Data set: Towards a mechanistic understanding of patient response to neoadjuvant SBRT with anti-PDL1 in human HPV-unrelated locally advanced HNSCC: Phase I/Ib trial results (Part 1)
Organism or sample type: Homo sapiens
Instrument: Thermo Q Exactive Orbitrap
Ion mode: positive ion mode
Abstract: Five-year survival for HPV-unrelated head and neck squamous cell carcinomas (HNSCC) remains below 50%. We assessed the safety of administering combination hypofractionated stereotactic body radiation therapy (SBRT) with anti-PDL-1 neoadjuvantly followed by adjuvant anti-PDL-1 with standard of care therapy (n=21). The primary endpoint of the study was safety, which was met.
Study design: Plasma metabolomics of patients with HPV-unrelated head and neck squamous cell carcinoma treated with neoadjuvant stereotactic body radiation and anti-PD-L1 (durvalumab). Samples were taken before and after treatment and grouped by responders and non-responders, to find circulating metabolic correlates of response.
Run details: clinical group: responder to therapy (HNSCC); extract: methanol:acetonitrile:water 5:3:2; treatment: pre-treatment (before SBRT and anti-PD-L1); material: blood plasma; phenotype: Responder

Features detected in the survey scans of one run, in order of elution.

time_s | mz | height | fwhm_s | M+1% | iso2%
36 | 635.148 | 1.8e5 | 4 | - | -
36 | 531.013 | 1.7e5 | 2 | - | -
36 | 395.038 | 1.6e5 | 2 | - | -
36 | 110.072 | 1.5e5 | 4 | - | -
36 | 516.998 | 1.4e5 | 1 | - | -
36 | 487.110 | 1.4e5 | 4 | - | -
36 | 576.845 | 1.3e5 | 1 | - | -
36 | 746.888 | 1.3e5 | 2 | - | -
36 | 644.832 | 1.3e5 | 1 | - | -
36 | 263.056 | 1.2e5 | 2 | - | -
36 | 673.847 | 1.1e5 | 1 | - | -
36 | 972.305 | 1.1e5 | 1 | - | -
36 | 599.001 | 9.3e4 | 1 | - | -
36 | 181.083 | 8.9e4 | 2 | - | -
36 | 639.854 | 6.4e4 | 1 | - | -
36 | 336.015 | 1.8e5 | 2 | - | -
36 | 745.345 | 1.7e5 | 2 | 97 | -
36 | 775.827 | 1.5e5 | 1 | - | -
36 | 707.841 | 1.3e5 | 1 | - | -
36 | 650.123 | 9.7e4 | 1 | - | -
36 | 255.120 | 8.9e4 | 3 | - | -
37 | 873.332 | 3.7e5 | 2 | - | -
37 | 941.320 | 3.4e5 | 1 | 74 | -
37 | 642.862 | 3.3e5 | 2 | - | -
37 | 922.798 | 3.3e5 | 2 | - | -
37 | 948.805 | 3.3e5 | 2 | - | -
37 | 161.128 | 2.9e5 | 3 | - | -
37 | 601.383 | 2.1e5 | 1 | - | -
37 | 813.332 | 1.9e5 | 2 | - | -
37 | 355.057 | 1.6e5 | 2 | - | -
37 | 188.176 | 1.6e5 | 4 | - | -
37 | 287.070 | 1.4e5 | 2 | - | -
37 | 176.116 | 1.0e5 | 1 | - | -
37 | 179.090 | 1.0e5 | 1 | - | -
37 | 214.056 | 9.2e4 | 2 | - | -
37 | 268.028 | 7.9e4 | 1 | - | -
37 | 459.940 | 3.6e5 | 1 | - | -
37 | 629.861 | 3.5e5 | 1 | - | -
37 | 833.823 | 2.7e5 | 3 | - | -
37 | 867.816 | 2.6e5 | 2 | - | -
37 | 199.990 | 2.3e5 | 2 | - | -
37 | 228.879 | 2.2e5 | 2 | - | -
37 | 610.914 | 2.0e5 | 2 | - | -
37 | 595.914 | 1.9e5 | 2 | - | -
37 | 258.899 | 1.8e5 | 2 | - | -
37 | 245.048 | 1.5e5 | 2 | - | -
37 | 192.074 | 1.5e5 | 2 | - | -
37 | 122.925 | 1.3e5 | 2 | - | -
37 | 338.965 | 1.3e5 | 3 | - | -
37 | 189.134 | 1.2e5 | 2 | - | -
37 | 374.964 | 1.1e5 | 1 | - | -
37 | 187.013 | 9.8e4 | 3 | - | -
37 | 707.168 | 9.3e4 | 2 | - | -
37 | 799.829 | 3.7e5 | 2 | - | -
37 | 185.042 | 3.6e5 | 3 | - | -
37 | 663.855 | 3.5e5 | 1 | - | -
37 | 391.952 | 2.3e5 | 1 | - | -
37 | 82.027 | 1.2e5 | 2 | - | -
37 | 609.930 | 8.2e4 | 1 | - | -
38 | 234.894 | 3.1e5 | 1 | - | -
38 | 286.907 | 3.1e5 | 1 | - | -
38 | 280.092 | 1.7e5 | 2 | - | -
38 | 376.941 | 1.6e5 | 2 | - | -
38 | 205.068 | 3.6e5 | 2 | - | -
38 | 241.008 | 3.4e5 | 2 | - | -
38 | 308.954 | 3.4e5 | 2 | - | -
38 | 96.922 | 3.4e5 | 4 | - | -
38 | 222.972 | 2.9e5 | 2 | - | -
38 | 98.058 | 2.9e5 | 1 | - | -
38 | 384.973 | 2.8e5 | 1 | - | -
38 | 207.014 | 2.3e5 | 2 | - | -
38 | 200.068 | 2.3e5 | 2 | - | -
38 | 150.932 | 2.1e5 | 1 | - | -
38 | 306.977 | 1.8e5 | 3 | - | -
38 | 298.052 | 1.7e5 | 5 | - | -
38 | 139.531 | 1.5e5 | 3 | - | -
38 | 306.957 | 3.6e5 | 1 | - | -
38 | 148.034 | 3.2e5 | 1 | - | -
38 | 501.029 | 3.0e5 | 2 | - | -
38 | 200.044 | 2.8e5 | 2 | - | -
38 | 365.105 | 2.5e5 | 2 | - | -
38 | 170.042 | 2.3e5 | 3 | - | -
38 | 175.058 | 2.1e5 | 2 | - | -
38 | 284.995 | 2.0e5 | 5 | - | -
38 | 88.040 | 1.5e5 | 5 | - | -
38 | 298.101 | 1.3e5 | 3 | - | -
39 | 258.818 | 2.8e5 | 3 | - | -
39 | 200.859 | 2.6e5 | 3 | - | -
39 | 276.119 | 2.3e5 | 3 | - | -
39 | 380.922 | 2.0e5 | 2 | - | -
39 | 175.108 | 3.0e5 | 1 | - | -
39 | 110.060 | 2.5e5 | 68 | - | -
39 | 143.082 | 1.8e5 | 2 | - | -
39 | 170.033 | 1.3e5 | 2 | - | -
39 | 250.973 | 3.4e5 | 1 | - | -
39 | 119.084 | 3.4e5 | 2 | - | -
39 | 85.029 | 3.3e5 | 2 | - | -
39 | 263.013 | 3.1e5 | 4 | - | -
39 | 394.073 | 3.1e5 | 1 | - | -
39 | 236.998 | 2.9e5 | 1 | - | -
39 | 241.154 | 2.7e5 | 1 | - | -
39 | 80.050 | 2.2e5 | 2 | - | -
39 | 208.154 | 2.2e5 | 1 | - | -
39 | 113.035 | 2.1e5 | 2 | - | -
39 | 157.097 | 2.1e5 | 1 | - | -
39 | 174.014 | 1.9e5 | 1 | - | -
39 | 194.118 | 1.7e5 | 1 | - | -
39 | 214.051 | 1.6e5 | 2 | - | -
39 | 141.959 | 1.1e5 | 2 | - | -
39 | 315.079 | 1.1e5 | 1 | - | -
39 | 157.061 | 7.9e4 | 6 | - | -
39 | 142.049 | 7.9e4 | 5 | - | -
39 | 178.009 | 7.0e4 | 3 | - | -
40 | 350.084 | 3.7e5 | 1 | - | -
40 | 132.987 | 3.4e5 | 2 | - | -
40 | 186.019 | 2.1e5 | 2 | - | -
40 | 178.086 | 1.6e5 | 2 | - | -
40 | 137.987 | 1.6e5 | 1 | - | -
40 | 144.992 | 1.2e5 | 2 | - | -
40 | 99.043 | 1.0e5 | 2 | - | -
40 | 115.051 | 7.6e4 | 3 | - | -
40 | 127.050 | 6.7e4 | 10 | - | -
40 | 182.985 | 3.5e5 | 2 | - | -
40 | 154.990 | 3.0e5 | 2 | - | -
40 | 210.050 | 2.9e5 | 2 | - | -
40 | 158.003 | 2.7e5 | 2 | - | -
40 | 209.092 | 2.3e5 | 1 | - | -
40 | 152.071 | 2.3e5 | 3 | - | -
40 | 658.740 | 2.2e5 | 1 | - | -
40 | 111.537 | 2.0e5 | 2 | - | -
40 | 227.079 | 1.9e5 | 2 | - | -
40 | 157.083 | 1.8e5 | 1 | - | -
40 | 231.084 | 1.7e5 | 2 | - | -
40 | 178.134 | 1.6e5 | 2 | - | -
40 | 234.024 | 1.6e5 | 2 | - | -
40 | 188.035 | 1.6e5 | 1 | - | -
40 | 149.060 | 1.5e5 | 2 | - | -
40 | 219.047 | 1.5e5 | 2 | - | -
40 | 163.060 | 1.5e5 | 6 | - | -
40 | 113.964 | 1.5e5 | 3 | - | -
40 | 266.115 | 1.5e5 | 2 | - | -
40 | 249.045 | 1.5e5 | 3 | - | -
40 | 134.045 | 1.4e5 | 4 | - | -
40 | 246.090 | 1.1e5 | 2 | - | -
40 | 100.040 | 1.1e5 | 11 | - | -
40 | 174.149 | 1.1e5 | 9 | - | -
40 | 131.049 | 1.1e5 | 2 | - | -
40 | 171.552 | 1.0e5 | 3 | - | -
40 | 243.084 | 1.0e5 | 1 | - | -
40 | 306.049 | 9.9e4 | 2 | - | -
40 | 154.049 | 9.0e4 | 2 | - | -
40 | 145.035 | 8.9e4 | 1 | - | -
40 | 110.020 | 3.4e5 | 2 | - | -
40 | 200.907 | 2.9e5 | 1 | - | -
40 | 380.970 | 2.7e5 | 1 | - | -
40 | 310.976 | 2.6e5 | 2 | - | -
40 | 114.055 | 2.1e5 | 30 | - | -
40 | 258.865 | 2.0e5 | 1 | - | -
40 | 124.938 | 1.8e5 | 2 | - | -
40 | 97.534 | 1.7e5 | 2 | - | -
40 | 171.076 | 1.6e5 | 6 | - | -
40 | 239.149 | 1.6e5 | 2 | - | -
40 | 111.021 | 1.4e5 | 3 | - | -
40 | 98.513 | 1.4e5 | 4 | - | -
40 | 310.999 | 1.2e5 | 1 | - | -
40 | 280.847 | 1.1e5 | 1 | - | -
40 | 181.026 | 9.9e4 | 4 | - | -
40 | 312.953 | 9.6e4 | 2 | - | -
40 | 243.027 | 9.0e4 | 1 | - | -
40 | 382.967 | 8.7e4 | 1 | - | -
41 | 126.055 | 3.3e5 | 75 | - | -
41 | 96.045 | 2.3e5 | 5 | - | -
41 | 224.886 | 1.7e5 | 1 | - | -
41 | 180.904 | 1.6e5 | 2 | - | -
41 | 120.966 | 1.6e5 | 4 | - | -
41 | 172.956 | 1.5e5 | 8 | - | -
41 | 158.922 | 1.4e5 | 2 | - | -
41 | 260.862 | 1.3e5 | 1 | - | -
41 | 158.154 | 5.7e4 | 12 | - | -
41 | 614.776 | 2.7e5 | 4 | - | -
41 | 86.061 | 2.2e5 | 12 | - | -
41 | 183.975 | 1.9e5 | 2 | - | -
41 | 382.865 | 1.0e5 | 4 | - | -
41 | 646.803 | 8.8e4 | 3 | - | -
41 | 173.916 | 6.6e4 | 2 | - | -
41 | 171.149 | 2.3e5 | 9 | - | -
41 | 180.087 | 1.7e5 | 5 | - | -
41 | 97.077 | 1.6e5 | 9 | - | -
41 | 582.207 | 1.6e5 | 5 | 33 | -
41 | 181.071 | 1.4e5 | 9 | - | -
41 | 508.188 | 1.0e5 | 9 | - | -
41 | 656.226 | 7.1e4 | 5 | - | -
41 | 657.226 | 5.0e4 | 3 | - | -
41 | 116.995 | 4.5e4 | 4 | - | -
42 | 201.984 | 1.8e5 | 5 | - | -
42 | 156.984 | 1.6e5 | 6 | - | -
42 | 261.037 | 9.2e4 | 3 | - | -
42 | 185.128 | 6.1e4 | 4 | - | -
42 | 214.943 | 5.7e4 | 2 | - | -
42 | 687.866 | 5.1e4 | 3 | - | -
42 | 178.993 | 5.1e4 | 2 | - | -
42 | 171.138 | 4.5e4 | 7 | - | -
42 | 172.206 | 4.5e4 | 8 | - | -
42 | 113.108 | 3.7e4 | 6 | - | -
42 | 213.983 | 3.3e4 | 4 | - | -
42 | 150.091 | 2.7e4 | 5 | - | -
43 | 187.071 | 6.4e4 | 7 | - | -
43 | 222.135 | 4.9e4 | 2 | - | -
43 | 185.030 | 4.6e4 | 3 | - | -
43 | 595.135 | 3.7e4 | 6 | - | -
43 | 200.201 | 3.6e4 | 7 | - | -
43 | 126.092 | 3.5e4 | 7 | - | -
43 | 150.027 | 3.4e4 | 7 | - | -
43 | 120.012 | 3.0e4 | 3 | - | -
43 | 109.076 | 3.0e4 | 5 | - | -
43 | 194.081 | 2.9e4 | 5 | - | -
43 | 213.148 | 2.6e4 | 4 | - | -
43 | 131.011 | 3.4e5 | 5 | - | -
43 | 445.120 | 2.1e5 | 27 | - | -
43 | 165.031 | 2.0e5 | 66 | - | -
43 | 84.056 | 1.7e5 | 67 | - | -
43 | 251.112 | 1.6e5 | 4 | - | -
43 | 373.097 | 1.6e5 | 69 | 24 | -
43 | 253.110 | 1.5e5 | 4 | - | -
43 | 118.050 | 1.5e5 | 6 | - | -
43 | 102.092 | 1.4e5 | 15 | - | -
43 | 218.984 | 1.4e5 | 5 | - | -
43 | 129.055 | 1.3e5 | 6 | - | -
43 | 673.850 | 1.0e5 | 4 | - | -
43 | 519.139 | 9.8e4 | 23 | - | -
43 | 154.086 | 9.8e4 | 67 | - | -
43 | 593.157 | 8.9e4 | 12 | 50 | -
43 | 198.010 | 7.8e4 | 4 | - | -
43 | 100.989 | 7.8e4 | 5 | - | -
43 | 381.986 | 6.9e4 | 6 | - | -
43 | 150.038 | 6.0e4 | 3 | - | -
43 | 169.061 | 6.0e4 | 5 | - | -
43 | 199.169 | 4.9e4 | 64 | - | -
43 | 667.175 | 4.9e4 | 13 | 61 | -
43 | 168.961 | 4.5e4 | 6 | - | -
43 | 130.123 | 4.3e4 | 8 | - | -
43 | 107.071 | 4.2e4 | 5 | - | -
43 | 180.069 | 4.0e4 | 2 | - | -
43 | 155.082 | 4.0e4 | 8 | - | -
43 | 214.123 | 4.0e4 | 7 | - | -
43 | 200.128 | 3.7e4 | 7 | - | -
43 | 206.139 | 3.4e4 | 2 | - | -
43 | 196.126 | 3.3e4 | 6 | - | -
43 | 611.164 | 3.3e4 | 3 | - | -
43 | 117.091 | 2.6e4 | 4 | - | -
43 | 521.137 | 2.5e4 | 6 | - | -
43 | 168.102 | 2.4e4 | 3 | - | -
43 | 206.067 | 2.3e4 | 3 | - | -
43 | 109.029 | 2.3e4 | 3 | - | -
43 | 125.082 | 7.3e4 | 7 | - | -
43 | 373.160 | 6.0e4 | 3 | - | -
43 | 158.981 | 5.7e4 | 4 | - | -
43 | 182.104 | 4.7e4 | 3 | - | -
43 | 124.059 | 3.7e4 | 8 | - | -
43 | 126.066 | 3.3e4 | 6 | - | -
43 | 201.073 | 3.1e4 | 3 | - | -
43 | 116.011 | 2.7e4 | 3 | - | -
43 | 109.065 | 2.5e4 | 6 | - | -
44 | 224.067 | 5.3e4 | 65 | - | -
44 | 122.097 | 2.5e4 | 3 | - | -
44 | 174.953 | 3.6e4 | 5 | - | -
44 | 195.968 | 2.8e4 | 4 | - | -
45 | 90.092 | 1.2e5 | 12 | - | -
45 | 98.061 | 6.1e4 | 57 | - | -
45 | 72.045 | 4.8e4 | 64 | - | -
45 | 119.942 | 3.8e4 | 3 | - | -
45 | 112.062 | 3.2e4 | 6 | - | -
45 | 704.212 | 3.2e4 | 5 | - | -
45 | 100.022 | 2.9e4 | 2 | - | -
45 | 133.968 | 2.9e4 | 2 | - | -
45 | 199.133 | 2.6e4 | 7 | - | -
45 | 144.982 | 2.3e4 | 4 | - | -
45 | 114.987 | 5.8e4 | 4 | - | -
45 | 89.072 | 4.4e4 | 21 | - | -
45 | 121.940 | 3.7e4 | 3 | - | -
46 | 315.080 | 1.2e5 | 5 | - | -
46 | 116.985 | 5.6e4 | 3 | - | -
46 | 203.975 | 5.3e4 | 2 | - | -
46 | 111.985 | 3.3e4 | 2 | - | -
47 | 322.949 | 3.6e5 | 3 | 8 | 27
47 | 172.977 | 2.0e5 | 2 | - | -
47 | 128.951 | 1.2e5 | 3 | - | -
47 | 214.003 | 6.4e4 | 3 | - | -
47 | 313.948 | 6.3e4 | 2 | - | -
47 | 137.987 | 5.9e4 | 3 | - | -
47 | 189.959 | 5.8e4 | 2 | - | -
47 | 379.899 | 5.8e4 | 3 | - | -
47 | 169.977 | 5.7e4 | 2 | - | -
47 | 264.180 | 4.2e4 | 8 | - | -
47 | 366.898 | 3.4e4 | 2 | - | -
47 | 173.117 | 3.1e4 | 6 | - | -
47 | 307.024 | 3.0e4 | 1 | - | -
47 | 120.024 | 2.7e4 | 2 | - | -
47 | 187.133 | 2.5e4 | 2 | - | -
47 | 179.107 | 2.2e4 | 3 | - | -
47 | 114.972 | 3.0e4 | 1 | - | -
47 | 237.221 | 2.3e4 | 5 | - | -
47 | 298.949 | 1.1e5 | 3 | - | -
47 | 332.977 | 1.1e5 | 3 | - | -
47 | 272.007 | 1.0e5 | 2 | - | -
47 | 335.977 | 1.0e5 | 3 | - | -
47 | 232.954 | 9.3e4 | 3 | - | -
47 | 240.987 | 9.0e4 | 4 | - | -
47 | 299.933 | 7.5e4 | 3 | - | -
47 | 276.987 | 6.9e4 | 2 | - | -
47 | 327.870 | 6.8e4 | 4 | - | -
47 | 233.982 | 6.5e4 | 3 | - | -
47 | 279.927 | 6.0e4 | 2 | - | -
47 | 313.034 | 4.4e4 | 2 | - | -
47 | 321.998 | 4.4e4 | 3 | - | -
47 | 277.972 | 4.1e4 | 2 | - | -
47 | 360.150 | 3.9e4 | 3 | - | -
47 | 304.938 | 3.8e4 | 2 | - | -
47 | 263.911 | 3.7e4 | 2 | - | -
47 | 317.899 | 3.6e4 | 2 | - | -
47 | 209.937 | 3.6e4 | 1 | - | -
47 | 300.946 | 3.4e4 | 1 | - | -
47 | 235.003 | 3.4e4 | 3 | - | -
47 | 196.154 | 3.0e4 | 3 | - | -
47 | 163.112 | 2.5e4 | 3 | - | -
47 | 149.940 | 2.5e4 | 2 | - | -
48 | 291.951 | 3.0e5 | 3 | - | -
48 | 219.966 | 2.5e5 | 3 | - | -
48 | 429.025 | 2.1e5 | 3 | - | -
48 | 201.956 | 1.1e5 | 5 | - | -
48 | 325.872 | 8.4e4 | 4 | - | -
48 | 434.169 | 6.9e4 | 3 | - | -
48 | 324.217 | 5.4e4 | 8 | - | -
48 | 117.103 | 1.1e5 | 5 | - | -
48 | 490.976 | 8.7e4 | 2 | - | -
48 | 495.931 | 7.2e4 | 2 | - | -
48 | 99.092 | 3.0e4 | 7 | - | -
48 | 519.896 | 1.0e5 | 3 | - | -
48 | 153.055 | 2.8e4 | 4 | - | -
49 | 415.965 | 1.3e5 | 5 | - | -
49 | 517.899 | 1.0e5 | 3 | - | -
49 | 535.949 | 7.4e4 | 4 | - | -
49 | 839.051 | 6.2e4 | 4 | - | -
49 | 391.987 | 5.9e4 | 5 | - | -
49 | 151.075 | 4.9e4 | 8 | - | -
49 | 141.055 | 4.8e4 | 16 | - | -
49 | 149.027 | 4.6e4 | 2 | - | -
49 | 134.060 | 2.8e4 | 6 | - | -
49 | 435.977 | 3.1e5 | 5 | 28 | -
49 | 440.981 | 2.6e5 | 7 | - | -
49 | 439.980 | 1.5e5 | 5 | - | -
49 | 99.045 | 1.4e5 | 66 | - | -
49 | 119.034 | 1.2e5 | 3 | - | -
49 | 87.045 | 1.2e5 | 32 | - | -
49 | 459.954 | 1.1e5 | 4 | - | -
49 | 629.999 | 1.1e5 | 3 | - | -
49 | 101.024 | 8.9e4 | 3 | - | -
49 | 119.049 | 8.3e4 | 7 | - | -
49 | 161.044 | 7.9e4 | 4 | - | -
49 | 203.081 | 7.6e4 | 8 | - | -
49 | 213.185 | 6.7e4 | 27 | - | -
49 | 651.981 | 6.5e4 | 8 | - | -
49 | 647.025 | 5.2e4 | 5 | - | -
49 | 331.284 | 4.1e4 | 19 | - | -
49 | 85.066 | 4.1e4 | 62 | - | -
49 | 140.034 | 4.0e4 | 9 | - | -
49 | 123.117 | 3.9e4 | 7 | - | -
49 | 113.024 | 3.7e4 | 11 | - | -
49 | 201.148 | 3.5e4 | 8 | - | -
49 | 786.141 | 3.0e5 | 4 | - | -
49 | 189.039 | 1.6e5 | 3 | - | -
49 | 224.063 | 1.4e5 | 69 | - | -
49 | 99.056 | 1.4e5 | 66 | - | -
49 | 225.060 | 1.2e5 | 66 | - | -
49 | 115.003 | 1.1e5 | 4 | - | -
49 | 103.039 | 1.0e5 | 56 | - | -
49 | 442.976 | 8.1e4 | 7 | - | -
49 | 291.011 | 7.4e4 | 3 | - | -
49 | 280.162 | 6.6e4 | 26 | - | -
49 | 374.108 | 6.1e4 | 3 | - | -
49 | 192.050 | 5.9e4 | 3 | - | -
49 | 128.042 | 5.9e4 | 62 | - | -
49 | 520.985 | 4.9e4 | 4 | - | -
49 | 117.066 | 4.6e4 | 57 | - | -
49 | 183.138 | 3.9e4 | 8 | - | -
49 | 195.138 | 3.9e4 | 9 | - | -
49 | 83.050 | 3.6e4 | 10 | - | -
49 | 142.123 | 3.5e4 | 8 | - | -
49 | 189.087 | 3.4e4 | 7 | - | -
49 | 185.117 | 3.1e4 | 5 | - | -
49 | 75.045 | 3.0e4 | 2 | - | -
50 | 211.058 | 3.4e5 | 4 | - | -
50 | 234.061 | 2.9e5 | 4 | - | -
50 | 594.114 | 2.5e5 | 3 | 18 | -
50 | 216.050 | 2.1e5 | 3 | - | -
50 | 385.061 | 1.7e5 | 4 | - | -
50 | 207.050 | 1.6e5 | 3 | - | -
50 | 208.365 | 1.4e5 | 2 | - | -
50 | 211.777 | 1.4e5 | 1 | - | -
50 | 213.259 | 8.4e4 | 2 | - | -
